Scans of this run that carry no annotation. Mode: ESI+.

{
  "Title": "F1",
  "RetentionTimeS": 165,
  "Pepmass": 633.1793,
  "mz": [633.178, 631.172, 630.673, 630.171, 521.099, 503.102, 483.119, 479.125, 477.109, 476.114, 395.068, 377.051, 359.042, 341.028, 331.098, 325.070, 304.087, 303.085, 301.069, 261.052, 219.019, 207.064, 179.033, 178.056, 177.052, 153.016, 129.052, 85.027],
  "intensity": [100, 12, 16, 21, 2, 2, 2, 1, 1, 9, 5, 6, 3, 2, 3, 1, 4, 18, 2, 1, 1, 5, 1, 2, 3, 4, 3, 3]
}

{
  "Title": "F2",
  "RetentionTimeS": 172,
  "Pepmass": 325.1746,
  "mz": [323.168, 314.060, 305.139, 305.078, 301.069, 291.066, 283.787, 280.116, 260.098, 259.094, 253.085, 242.094, 239.067, 234.100, 234.076, 219.020, 217.156, 211.072, 206.083, 205.053, 189.056, 183.079, 175.038, 162.074, 161.112, 159.026, 145.070, 116.073],
  "intensity": [5, 7, 5, 7, 8, 4, 5, 100, 7, 9, 6, 11, 4, 4, 12, 5, 5, 6, 10, 4, 5, 4, 7, 10, 4, 6, 5, 21]
}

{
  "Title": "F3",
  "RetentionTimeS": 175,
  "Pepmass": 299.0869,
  "mz": [299.090, 297.069, 283.211, 283.096, 280.105, 257.253, 255.105, 249.047, 245.149, 245.064, 244.301, 241.074, 230.069, 221.017, 219.009, 218.164, 210.970, 209.118, 207.000, 205.085, 193.123, 175.117, 173.075, 165.041, 131.088, 120.041, 119.084, 87.042],
  "intensity": [100, 12, 9, 9, 9, 8, 13, 23, 10, 10, 13, 13, 11, 11, 15, 10, 9, 12, 11, 9, 10, 9, 8, 10, 13, 10, 8, 11]
}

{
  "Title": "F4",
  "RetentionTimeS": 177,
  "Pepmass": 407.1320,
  "mz": [407.131, 385.141, 383.099, 368.105, 358.092, 322.088, 320.075, 298.107, 297.110, 290.073, 284.289, 279.088, 272.129, 246.077, 245.076, 231.055, 225.987, 217.080, 211.110, 203.067, 203.032, 189.056, 186.095, 179.068, 145.030, 108.898, 105.036, 105.021],
  "intensity": [44, 10, 10, 15, 10, 12, 12, 13, 20, 10, 9, 12, 78, 25, 100, 12, 9, 22, 10, 20, 9, 10, 9, 9, 13, 14, 9, 10]
}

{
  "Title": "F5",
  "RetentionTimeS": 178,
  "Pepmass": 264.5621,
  "mz": [263.011, 262.960, 247.103, 246.148, 245.088, 244.996, 230.074, 224.105, 220.102, 202.981, 191.067, 191.023, 183.000, 180.974, 177.006, 167.021, 161.135, 160.977, 160.002, 158.996, 153.005, 146.053, 134.998, 127.075, 117.075, 116.985, 112.988, 105.032],
  "intensity": [7, 8, 8, 7, 7, 27, 8, 56, 8, 16, 7, 26, 7, 8, 21, 8, 16, 7, 7, 23, 9, 7, 8, 7, 9, 13, 8, 100]
}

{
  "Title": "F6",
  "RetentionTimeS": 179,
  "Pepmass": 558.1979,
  "mz": [558.197, 556.274, 555.269, 399.135, 380.144, 362.119, 354.147, 353.141, 352.138, 344.111, 344.070, 246.082, 245.089, 219.083, 218.081, 208.069, 207.064, 200.072, 191.088, 190.085, 179.066, 177.053, 176.039, 175.038, 173.081, 147.043, 127.038, 119.048],
  "intensity": [100, 3, 2, 2, 2, 4, 3, 14, 81, 5, 2, 2, 3, 2, 10, 6, 37, 6, 5, 32, 2, 5, 4, 17, 5, 7, 2, 5]
}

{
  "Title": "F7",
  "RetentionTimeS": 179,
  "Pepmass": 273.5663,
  "mz": [265.064, 263.022, 261.056, 257.263, 257.134, 257.081, 256.131, 254.991, 252.961, 244.291, 240.132, 231.994, 219.108, 202.085, 193.125, 192.941, 177.002, 175.140, 175.024, 172.073, 152.995, 144.081, 139.071, 138.054, 130.065, 120.087, 97.062, 97.049],
  "intensity": [17, 22, 18, 18, 31, 20, 51, 18, 20, 23, 35, 27, 20, 100, 35, 17, 17, 18, 16, 51, 16, 76, 17, 18, 22, 22, 17, 16]
}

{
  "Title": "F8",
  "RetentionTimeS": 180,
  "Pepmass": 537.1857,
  "mz": [537.183, 535.235, 535.178, 534.246, 534.205, 493.172, 363.130, 362.120, 344.114, 249.053, 245.074, 243.078, 219.166, 218.081, 208.069, 207.064, 201.076, 200.070, 177.052, 176.070, 175.107, 175.040, 173.080, 169.077, 148.129, 147.045, 121.024, 119.051],
  "intensity": [100, 5, 14, 8, 6, 5, 5, 21, 31, 7, 5, 5, 5, 57, 10, 38, 10, 57, 7, 25, 5, 10, 12, 5, 5, 8, 5, 10]
}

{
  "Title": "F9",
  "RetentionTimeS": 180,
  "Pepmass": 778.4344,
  "mz": [778.433, 776.370, 776.311, 776.246, 775.256, 751.255, 601.219, 562.205, 537.213, 533.193, 520.282, 351.213, 306.185, 247.096, 237.132, 229.083, 223.097, 212.131, 207.067, 205.046, 195.117, 191.070, 177.070, 175.037, 152.107, 147.042, 121.054, 121.027],
  "intensity": [100, 3, 5, 4, 3, 3, 3, 3, 3, 3, 3, 5, 3, 4, 5, 5, 3, 3, 11, 3, 3, 3, 3, 6, 4, 5, 3, 3]
}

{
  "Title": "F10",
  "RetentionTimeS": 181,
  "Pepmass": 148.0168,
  "mz": [148.019, 124.967, 120.053, 119.086, 119.045, 105.062, 105.033, 92.954, 91.047],
  "intensity": [100, 56, 36, 37, 71, 15, 42, 45, 33]
}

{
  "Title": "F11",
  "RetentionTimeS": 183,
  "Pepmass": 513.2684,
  "mz": [513.263, 495.188, 494.175, 333.204, 295.100, 263.090, 259.101, 245.080, 219.173, 217.154, 203.178, 202.166, 201.163, 177.052, 175.037, 163.059, 159.112, 157.096, 147.113, 146.099, 145.098, 145.050, 133.098, 133.048, 115.035, 97.029, 87.041, 85.026],
  "intensity": [7, 7, 12, 9, 4, 3, 3, 18, 8, 4, 50, 16, 100, 4, 4, 3, 8, 3, 4, 3, 22, 4, 5, 27, 7, 5, 6, 6]
}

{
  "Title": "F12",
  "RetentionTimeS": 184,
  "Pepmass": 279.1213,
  "mz": [279.121, 277.179, 267.994, 261.742, 261.076, 260.127, 259.962, 254.095, 247.010, 244.053, 243.063, 234.047, 217.087, 215.072, 214.031, 207.013, 203.034, 197.059, 193.083, 192.068, 191.081, 189.124, 189.055, 189.018, 147.041, 123.116, 109.026, 107.086],
  "intensity": [100, 4, 5, 3, 24, 3, 4, 5, 3, 4, 4, 4, 3, 11, 4, 3, 9, 3, 4, 3, 3, 3, 8, 3, 6, 3, 3, 7]
}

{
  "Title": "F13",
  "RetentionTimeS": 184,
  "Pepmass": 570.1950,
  "mz": [570.196, 568.205, 567.301, 567.222, 525.266, 509.198, 509.138, 508.203, 468.143, 397.154, 397.094, 375.117, 347.084, 323.034, 303.089, 275.087, 243.107, 223.100, 221.184, 208.072, 207.063, 206.048, 203.051, 191.004, 177.055, 175.037, 148.084, 121.062],
  "intensity": [100, 5, 9, 8, 5, 9, 5, 9, 6, 5, 6, 5, 5, 6, 5, 6, 6, 5, 6, 11, 11, 5, 5, 5, 10, 7, 5, 8]
}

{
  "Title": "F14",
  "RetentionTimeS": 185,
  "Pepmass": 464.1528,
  "mz": [464.154, 303.106, 302.101, 289.062, 289.027, 288.087, 287.075, 274.071, 272.057, 270.069, 269.066, 259.098, 257.070, 249.060, 241.072, 224.149, 207.063, 198.052, 189.120, 187.072, 183.063, 177.054, 170.075, 161.134, 159.115, 145.032, 133.098, 105.032],
  "intensity": [78, 18, 100, 3, 4, 9, 23, 4, 5, 4, 12, 3, 3, 3, 4, 3, 3, 3, 3, 3, 3, 3, 4, 6, 5, 3, 3, 4]
}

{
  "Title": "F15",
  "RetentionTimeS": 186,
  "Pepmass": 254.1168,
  "mz": [245.022, 244.985, 236.198, 236.169, 235.171, 213.089, 212.978, 212.955, 199.148, 195.135, 194.092, 189.057, 177.005, 159.077, 143.082, 132.044, 123.076, 119.087, 109.099, 107.045, 105.033, 85.064],
  "intensity": [38, 26, 28, 17, 27, 26, 29, 33, 22, 26, 22, 20, 22, 24, 26, 26, 38, 28, 57, 36, 100, 37]
}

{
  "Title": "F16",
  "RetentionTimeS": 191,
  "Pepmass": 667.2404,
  "mz": [665.259, 665.209, 664.207, 588.286, 587.280, 570.273, 569.272, 545.266, 528.277, 527.256, 525.284, 510.244, 484.135, 473.242, 465.245, 429.258, 427.237, 409.240, 398.237, 385.145, 309.098, 305.030, 274.069, 223.095, 223.064, 219.165, 207.063, 177.047],
  "intensity": [8, 13, 17, 22, 88, 22, 100, 18, 8, 26, 7, 7, 7, 6, 7, 6, 9, 8, 6, 13, 10, 6, 23, 20, 9, 6, 34, 8]
}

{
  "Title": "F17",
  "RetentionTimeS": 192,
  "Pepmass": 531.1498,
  "mz": [529.215, 370.116, 369.121, 351.104, 208.065, 207.063, 177.053, 176.043, 175.037, 147.044, 137.093, 133.103, 119.049, 115.055],
  "intensity": [3, 2, 11, 4, 8, 100, 2, 3, 16, 4, 3, 2, 6, 2]
}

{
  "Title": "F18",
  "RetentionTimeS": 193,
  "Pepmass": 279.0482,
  "mz": [279.049, 277.172, 277.109, 270.103, 266.078, 261.076, 259.098, 247.802, 238.107, 232.990, 203.034, 191.034, 187.006, 186.099, 184.096, 157.086, 147.040, 145.051, 144.958, 132.055, 129.051, 121.028, 115.036, 106.032, 105.033, 95.027, 81.034, 77.040],
  "intensity": [60, 19, 6, 6, 6, 5, 7, 6, 5, 4, 5, 8, 4, 8, 4, 5, 8, 5, 5, 4, 6, 5, 4, 5, 100, 5, 6, 6]
}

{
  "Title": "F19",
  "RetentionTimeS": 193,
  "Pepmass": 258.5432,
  "mz": [257.038, 254.005, 244.073, 239.117, 239.028, 238.775, 231.096, 230.980, 229.048, 223.143, 219.030, 218.069, 218.052, 217.048, 215.023, 202.083, 201.053, 197.012, 190.060, 189.054, 178.997, 169.102, 167.072, 161.007, 142.067, 134.996, 110.974, 105.032],
  "intensity": [29, 14, 15, 18, 24, 16, 12, 11, 93, 15, 16, 19, 16, 16, 44, 12, 20, 19, 16, 21, 19, 18, 11, 11, 16, 14, 12, 100]
}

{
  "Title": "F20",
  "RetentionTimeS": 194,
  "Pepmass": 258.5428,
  "mz": [257.021, 250.057, 249.996, 236.953, 235.020, 233.008, 229.088, 229.048, 227.072, 219.046, 219.023, 217.055, 216.050, 215.018, 207.045, 205.043, 201.045, 198.051, 197.054, 189.052, 177.127, 173.057, 171.050, 129.997, 121.028, 105.034, 98.974, 77.033],
  "intensity": [19, 35, 19, 16, 17, 22, 17, 100, 21, 27, 19, 49, 21, 40, 17, 27, 33, 30, 17, 49, 18, 17, 35, 20, 17, 52, 16, 16]
}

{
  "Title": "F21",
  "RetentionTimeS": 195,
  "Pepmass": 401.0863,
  "mz": [399.142, 383.144, 380.132, 379.109, 355.088, 353.165, 335.145, 326.140, 324.146, 321.087, 295.114, 286.128, 279.044, 278.144, 258.085, 249.052, 242.104, 231.098, 222.176, 207.066, 203.035, 199.080, 149.060, 147.114, 147.080, 122.995, 106.031, 105.031],
  "intensity": [18, 17, 12, 11, 12, 11, 12, 12, 12, 13, 11, 11, 20, 30, 12, 20, 12, 14, 11, 18, 12, 11, 17, 12, 23, 13, 15, 100]
}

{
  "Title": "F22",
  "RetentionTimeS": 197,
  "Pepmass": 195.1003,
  "mz": [195.101, 193.056, 192.981, 164.071, 163.072, 162.931, 161.002, 155.061, 154.061, 145.064, 140.034, 139.036, 135.079, 135.048, 134.881, 132.047, 131.043, 125.074, 125.057, 122.073, 119.046, 116.966, 107.049, 105.059, 105.040, 103.050, 79.056],
  "intensity": [92, 5, 4, 3, 33, 2, 5, 7, 100, 2, 4, 16, 18, 2, 3, 5, 4, 3, 3, 3, 3, 3, 3, 4, 4, 6, 2]
}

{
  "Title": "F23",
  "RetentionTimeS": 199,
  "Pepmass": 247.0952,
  "mz": [247.097, 245.068, 242.044, 235.049, 233.076, 232.105, 231.040, 231.016, 230.101, 229.087, 225.058, 219.091, 204.073, 203.068, 202.023, 196.979, 189.058, 187.037, 185.095, 180.026, 176.035, 175.039, 159.120, 159.042, 85.029, 82.071, 81.034],
  "intensity": [100, 9, 10, 10, 9, 9, 9, 8, 8, 19, 12, 14, 10, 7, 12, 7, 7, 9, 7, 12, 9, 59, 13, 12, 14, 10, 8]
}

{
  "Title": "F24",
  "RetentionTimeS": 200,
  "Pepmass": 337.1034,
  "mz": [337.108, 319.135, 317.166, 316.073, 305.153, 303.118, 295.091, 290.137, 287.070, 255.094, 243.092, 241.094, 239.021, 233.121, 221.121, 220.076, 219.039, 217.049, 215.118, 214.125, 211.086, 202.988, 199.146, 189.057, 186.103, 176.031, 173.095, 152.105],
  "intensity": [100, 18, 14, 18, 18, 15, 15, 20, 13, 16, 18, 17, 15, 14, 15, 14, 14, 17, 16, 22, 13, 16, 17, 15, 15, 16, 14, 13]
}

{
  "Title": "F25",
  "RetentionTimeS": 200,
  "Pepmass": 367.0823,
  "mz": [367.088, 365.133, 365.095, 351.111, 314.133, 295.141, 273.053, 271.100, 245.078, 244.088, 219.015, 218.790, 218.095, 209.066, 207.065, 204.067, 203.070, 187.109, 187.039, 177.054, 175.033, 171.117, 157.035, 152.068, 147.118, 147.044, 143.082, 131.049],
  "intensity": [17, 10, 11, 14, 9, 10, 8, 8, 34, 12, 12, 9, 8, 8, 36, 12, 100, 12, 17, 10, 13, 8, 9, 14, 10, 13, 8, 8]
}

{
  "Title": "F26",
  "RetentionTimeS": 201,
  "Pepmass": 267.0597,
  "mz": [267.063, 265.181, 265.142, 265.103, 257.088, 249.117, 233.156, 231.126, 222.962, 211.111, 189.165, 158.990, 156.091, 154.112, 153.065, 149.134, 144.080, 137.057, 123.041, 113.092, 105.032, 98.954, 95.084],
  "intensity": [100, 9, 4, 7, 9, 12, 15, 5, 8, 5, 11, 8, 8, 11, 8, 6, 7, 11, 6, 7, 8, 8, 8]
}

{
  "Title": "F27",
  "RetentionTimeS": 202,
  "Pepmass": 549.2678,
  "mz": [547.338, 528.161, 490.252, 489.242, 471.234, 453.229, 443.246, 437.227, 425.237, 401.225, 383.217, 317.173, 304.078, 299.139, 268.183, 255.100, 246.117, 221.119, 221.080, 211.139, 207.065, 177.049, 175.035, 173.127, 173.091, 159.117, 157.101, 131.047],
  "intensity": [24, 17, 33, 68, 35, 26, 18, 17, 18, 17, 22, 30, 35, 17, 20, 18, 23, 18, 27, 17, 100, 17, 17, 17, 21, 21, 17, 25]
}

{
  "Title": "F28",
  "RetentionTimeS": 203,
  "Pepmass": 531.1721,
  "mz": [529.246, 528.249, 455.129, 421.176, 370.115, 369.118, 354.097, 353.177, 351.099, 322.136, 311.160, 309.186, 281.141, 273.069, 257.067, 213.091, 209.121, 209.076, 208.067, 207.065, 203.035, 183.065, 179.066, 175.038, 161.095, 152.101, 147.044, 134.057],
  "intensity": [6, 9, 5, 5, 5, 9, 7, 5, 8, 4, 5, 5, 4, 4, 4, 4, 4, 4, 10, 100, 6, 5, 9, 16, 8, 5, 16, 5]
}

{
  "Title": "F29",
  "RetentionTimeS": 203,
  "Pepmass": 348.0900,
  "mz": [348.089, 346.100, 341.093, 330.093, 323.093, 320.829, 302.079, 287.076, 286.112, 286.043, 274.107, 259.040, 255.053, 237.029, 236.928, 232.051, 231.043, 229.083, 216.014, 207.061, 207.009, 198.093, 185.033, 175.038, 175.010, 169.105, 147.079, 128.061],
  "intensity": [100, 22, 5, 20, 5, 5, 7, 8, 5, 6, 5, 74, 5, 5, 7, 10, 29, 27, 15, 15, 5, 5, 5, 15, 5, 5, 5, 5]
}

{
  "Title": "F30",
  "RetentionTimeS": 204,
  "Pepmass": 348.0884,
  "mz": [348.091, 346.099, 330.096, 323.052, 314.091, 302.085, 292.121, 292.007, 286.070, 266.112, 260.032, 259.039, 258.821, 243.089, 240.970, 231.045, 229.084, 228.139, 216.022, 213.034, 207.064, 195.122, 193.128, 189.034, 160.085, 141.087, 137.066, 105.035],
  "intensity": [100, 12, 18, 8, 8, 33, 7, 7, 12, 8, 12, 61, 10, 6, 7, 24, 23, 6, 11, 10, 20, 10, 7, 7, 7, 6, 11, 8]
}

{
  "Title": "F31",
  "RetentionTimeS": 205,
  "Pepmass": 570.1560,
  "mz": [570.160, 553.144, 552.144, 477.114, 406.091, 405.099, 404.093, 329.059, 306.075, 289.053, 277.045, 275.053, 245.059, 231.039, 228.042, 227.058, 226.053, 198.057, 180.043, 179.049, 177.031, 172.022, 160.004, 147.044, 137.062, 131.045, 130.050, 119.048],
  "intensity": [12, 17, 62, 6, 10, 16, 100, 6, 7, 7, 7, 27, 11, 7, 5, 15, 45, 6, 12, 7, 25, 5, 6, 23, 7, 12, 8, 8]
}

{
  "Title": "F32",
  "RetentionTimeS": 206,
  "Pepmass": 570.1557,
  "mz": [570.156, 554.165, 553.150, 552.149, 533.303, 525.201, 523.184, 404.091, 391.145, 323.095, 306.074, 275.053, 245.078, 243.094, 227.068, 226.054, 213.092, 203.071, 199.042, 198.066, 184.068, 180.045, 177.030, 177.006, 159.046, 149.094, 147.044, 126.041],
  "intensity": [21, 25, 32, 100, 19, 25, 19, 50, 17, 22, 19, 18, 30, 28, 21, 22, 18, 29, 18, 16, 35, 18, 28, 23, 27, 23, 37, 20]
}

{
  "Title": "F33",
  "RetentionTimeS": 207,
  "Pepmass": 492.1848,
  "mz": [492.184, 245.135, 244.131, 244.082, 244.044, 189.073, 188.069, 177.049, 176.069, 160.073, 155.085],
  "intensity": [4, 16, 100, 2, 3, 12, 87, 2, 3, 3, 2]
}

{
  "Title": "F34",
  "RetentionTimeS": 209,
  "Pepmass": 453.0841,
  "mz": [453.084, 246.080, 245.080, 204.073, 203.069, 187.038, 175.038],
  "intensity": [3, 5, 43, 10, 100, 9, 11]
}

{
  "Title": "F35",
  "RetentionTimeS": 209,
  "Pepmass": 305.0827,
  "mz": [305.085, 288.074, 287.074, 259.169, 259.099, 255.105, 244.104, 243.101, 242.112, 237.026, 236.041, 235.043, 233.046, 219.007, 214.061, 203.181, 203.072, 202.058, 201.052, 190.057, 189.053, 177.005, 175.038, 168.073, 161.063, 159.045, 131.045, 103.022],
  "intensity": [24, 3, 7, 2, 3, 4, 15, 100, 4, 3, 5, 4, 2, 2, 2, 3, 3, 3, 9, 3, 33, 3, 8, 3, 3, 6, 9, 5]
}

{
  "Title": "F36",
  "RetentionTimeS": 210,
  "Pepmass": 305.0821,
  "mz": [305.081, 288.076, 287.065, 255.098, 244.104, 243.099, 237.021, 235.046, 210.098, 203.068, 201.054, 199.041, 190.057, 189.054, 187.034, 176.058, 175.040, 159.043, 131.048, 103.019],
  "intensity": [18, 2, 4, 7, 6, 100, 3, 4, 2, 6, 5, 3, 3, 30, 3, 3, 4, 2, 5, 3]
}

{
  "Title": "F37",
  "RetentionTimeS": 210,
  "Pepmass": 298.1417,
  "mz": [298.143, 280.142, 280.058, 277.091, 276.928, 261.098, 255.130, 237.065, 231.170, 219.024, 216.746, 213.245, 184.966, 179.052, 179.010, 178.088, 176.037, 175.035, 165.061, 156.072, 152.103, 147.043, 122.067, 121.065, 120.050, 119.047, 105.033, 103.051],
  "intensity": [100, 3, 3, 4, 4, 3, 4, 4, 4, 3, 4, 3, 2, 3, 3, 18, 4, 5, 4, 2, 5, 82, 5, 22, 4, 11, 6, 3]
}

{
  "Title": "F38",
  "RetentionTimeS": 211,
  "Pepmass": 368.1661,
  "mz": [368.167, 366.249, 362.682, 361.185, 360.143, 359.157, 350.151, 336.099, 334.130, 277.034, 275.127, 269.155, 259.040, 251.071, 215.109, 207.063, 205.122, 187.108, 176.156, 175.036, 162.033, 157.033, 156.083, 147.043, 134.995, 127.035, 119.045, 85.027],
  "intensity": [100, 12, 12, 12, 11, 36, 28, 14, 14, 14, 13, 12, 14, 12, 12, 80, 12, 12, 12, 40, 12, 17, 13, 30, 11, 20, 25, 32]
}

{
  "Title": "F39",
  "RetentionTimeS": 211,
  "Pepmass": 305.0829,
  "mz": [305.083, 288.071, 287.781, 287.068, 263.105, 259.104, 259.043, 255.104, 245.074, 244.100, 243.100, 241.152, 235.041, 235.022, 225.087, 209.088, 201.052, 199.031, 189.053, 187.038, 177.054, 173.055, 171.024, 161.129, 157.014, 141.067, 97.999, 81.037],
  "intensity": [26, 5, 7, 17, 12, 4, 5, 7, 10, 8, 100, 5, 5, 6, 4, 4, 5, 5, 33, 5, 5, 5, 4, 7, 5, 4, 4, 4]
}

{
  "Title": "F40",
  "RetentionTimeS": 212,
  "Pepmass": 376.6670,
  "mz": [376.668, 375.144, 375.114, 368.125, 367.660, 367.123, 362.663, 358.080, 356.668, 355.157, 354.655, 341.162, 340.657, 335.150, 332.141, 321.155, 315.128, 288.125, 284.886, 273.131, 266.065, 230.166, 213.090, 175.040, 163.148, 163.004, 107.046, 105.068],
  "intensity": [100, 3, 2, 3, 4, 3, 3, 2, 2, 25, 35, 3, 6, 3, 3, 3, 2, 2, 2, 3, 2, 2, 2, 3, 2, 2, 2, 2]
}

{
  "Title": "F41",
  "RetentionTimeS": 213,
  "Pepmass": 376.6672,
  "mz": [376.669, 368.160, 357.164, 356.660, 355.657, 355.156, 354.653, 347.666, 341.161, 340.656, 340.137, 335.150, 332.143, 326.147, 326.106, 314.138, 311.115, 306.134, 292.120, 284.115, 270.112, 266.108, 255.089, 244.113, 243.100, 242.089, 226.062, 151.122],
  "intensity": [100, 2, 1, 2, 3, 11, 32, 3, 2, 4, 1, 2, 2, 1, 1, 1, 1, 1, 1, 1, 2, 1, 1, 1, 1, 1, 1, 1]
}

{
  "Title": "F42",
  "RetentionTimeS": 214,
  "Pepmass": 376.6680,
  "mz": [376.667, 369.669, 368.170, 367.664, 362.668, 356.662, 355.657, 355.155, 354.654, 354.162, 353.668, 346.151, 341.160, 340.657, 335.150, 332.149, 331.656, 327.156, 326.145, 321.150, 293.145, 292.131, 271.092, 264.119, 252.102, 243.099, 226.082, 107.048],
  "intensity": [100, 1, 1, 3, 2, 2, 4, 16, 32, 1, 1, 1, 2, 10, 1, 2, 1, 1, 1, 1, 1, 3, 1, 1, 1, 1, 1, 1]
}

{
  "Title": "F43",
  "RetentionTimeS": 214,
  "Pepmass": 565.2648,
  "mz": [565.270, 505.248, 487.234, 469.218, 460.238, 459.235, 451.214, 446.213, 445.221, 442.215, 441.235, 417.224, 399.215, 395.221, 376.667, 335.202, 315.091, 312.120, 304.158, 303.164, 279.045, 275.091, 261.156, 219.100, 207.064, 187.114, 181.093, 167.070],
  "intensity": [100, 33, 54, 31, 32, 80, 15, 24, 42, 20, 39, 28, 29, 18, 18, 15, 15, 51, 13, 14, 14, 14, 16, 36, 30, 18, 17, 61]
}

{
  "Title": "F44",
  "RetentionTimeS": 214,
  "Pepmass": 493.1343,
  "mz": [493.138, 491.185, 482.191, 410.120, 384.116, 378.652, 377.243, 377.168, 376.664, 355.145, 354.663, 309.005, 275.086, 256.128, 246.082, 245.080, 242.082, 217.078, 213.093, 209.242, 202.820, 199.074, 177.054, 175.036, 147.045, 107.051, 97.025, 96.053],
  "intensity": [7, 5, 4, 6, 3, 3, 3, 14, 19, 5, 5, 3, 4, 4, 11, 100, 4, 3, 3, 3, 3, 3, 12, 5, 6, 3, 4, 3]
}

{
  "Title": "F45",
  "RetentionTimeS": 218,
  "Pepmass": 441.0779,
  "mz": [441.078, 421.129, 397.122, 392.139, 344.192, 342.112, 319.039, 311.205, 292.046, 291.045, 274.115, 269.028, 261.037, 252.060, 247.092, 237.167, 237.030, 219.020, 211.078, 203.141, 189.023, 177.049, 174.968, 161.128, 159.091, 157.061, 136.073, 105.031],
  "intensity": [100, 2, 2, 1, 2, 2, 4, 2, 1, 11, 2, 2, 2, 2, 2, 2, 1, 2, 2, 2, 1, 2, 1, 3, 3, 3, 3, 2]
}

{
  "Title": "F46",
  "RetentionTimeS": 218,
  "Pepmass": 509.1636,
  "mz": [494.142, 493.153, 489.210, 475.182, 462.296, 373.071, 349.195, 326.095, 289.045, 288.140, 269.169, 262.115, 261.111, 259.081, 245.081, 244.103, 243.099, 242.859, 231.106, 207.990, 207.064, 203.053, 201.051, 190.056, 189.053, 175.040, 147.041, 145.048],
  "intensity": [5, 11, 6, 5, 5, 5, 4, 6, 6, 4, 6, 9, 100, 6, 33, 16, 42, 5, 10, 4, 5, 5, 5, 10, 62, 7, 4, 7]
}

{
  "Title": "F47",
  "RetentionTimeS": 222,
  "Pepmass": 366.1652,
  "mz": [366.169, 364.130, 359.177, 315.139, 310.130, 301.122, 293.104, 293.066, 290.136, 280.112, 271.114, 263.091, 254.088, 250.102, 241.094, 238.105, 235.098, 229.097, 221.082, 219.099, 217.080, 207.063, 204.100, 195.111, 195.012, 193.094, 131.085, 98.974],
  "intensity": [100, 19, 21, 19, 51, 22, 19, 22, 19, 51, 22, 24, 22, 46, 20, 24, 25, 44, 19, 26, 40, 56, 20, 29, 35, 19, 34, 19]
}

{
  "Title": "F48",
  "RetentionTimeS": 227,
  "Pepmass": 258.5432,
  "mz": [257.030, 248.041, 247.040, 244.073, 243.137, 243.063, 237.103, 236.106, 235.936, 229.046, 226.122, 221.052, 217.087, 217.047, 215.020, 205.048, 197.076, 189.064, 189.007, 183.071, 177.002, 174.061, 161.084, 133.003, 128.055, 127.077, 120.048, 89.057],
  "intensity": [10, 16, 15, 13, 11, 13, 12, 14, 14, 28, 100, 14, 20, 33, 12, 16, 15, 20, 10, 23, 10, 10, 11, 15, 13, 14, 13, 12]
}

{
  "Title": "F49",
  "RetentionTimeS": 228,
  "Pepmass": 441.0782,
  "mz": [441.079, 439.183, 439.011, 438.802, 396.684, 396.146, 368.136, 358.125, 319.044, 283.027, 273.055, 267.063, 265.095, 263.011, 252.060, 250.232, 246.092, 245.080, 235.047, 233.080, 229.087, 225.093, 197.090, 196.073, 183.078, 134.043, 105.037, 85.026],
  "intensity": [100, 19, 4, 4, 4, 4, 4, 6, 12, 4, 6, 4, 4, 6, 4, 4, 5, 5, 4, 4, 7, 4, 6, 4, 4, 4, 6, 5]
}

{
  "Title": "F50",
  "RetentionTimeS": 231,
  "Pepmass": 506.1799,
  "mz": [345.132, 267.060, 263.088, 262.105, 246.083, 245.079, 231.028, 212.047, 204.073, 203.068, 165.091],
  "intensity": [3, 6, 5, 8, 16, 100, 3, 2, 3, 16, 2]
}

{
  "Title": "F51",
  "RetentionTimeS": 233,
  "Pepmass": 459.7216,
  "mz": [459.723, 458.165, 457.672, 446.226, 445.726, 423.805, 410.208, 409.693, 389.677, 389.049, 374.690, 366.659, 361.170, 360.670, 353.667, 333.148, 327.163, 326.121, 305.122, 292.112, 281.112, 266.139, 251.126, 248.133, 243.094, 231.113, 219.106, 177.096],
  "intensity": [100, 2, 1, 2, 5, 1, 2, 1, 1, 1, 1, 1, 1, 2, 2, 2, 1, 1, 1, 1, 1, 1, 1, 1, 1, 1, 1, 1]
}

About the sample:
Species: Citrus sinensis
Mass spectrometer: maXis 4G
Preparation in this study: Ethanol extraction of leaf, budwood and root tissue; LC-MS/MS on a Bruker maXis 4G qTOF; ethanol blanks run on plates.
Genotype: rootstock Sour Orange
Health: Sick
Setting: orchard grove
Disease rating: 3
Material: Leaf
Extract: ethanol
Strain: Parson Brown scion
Project: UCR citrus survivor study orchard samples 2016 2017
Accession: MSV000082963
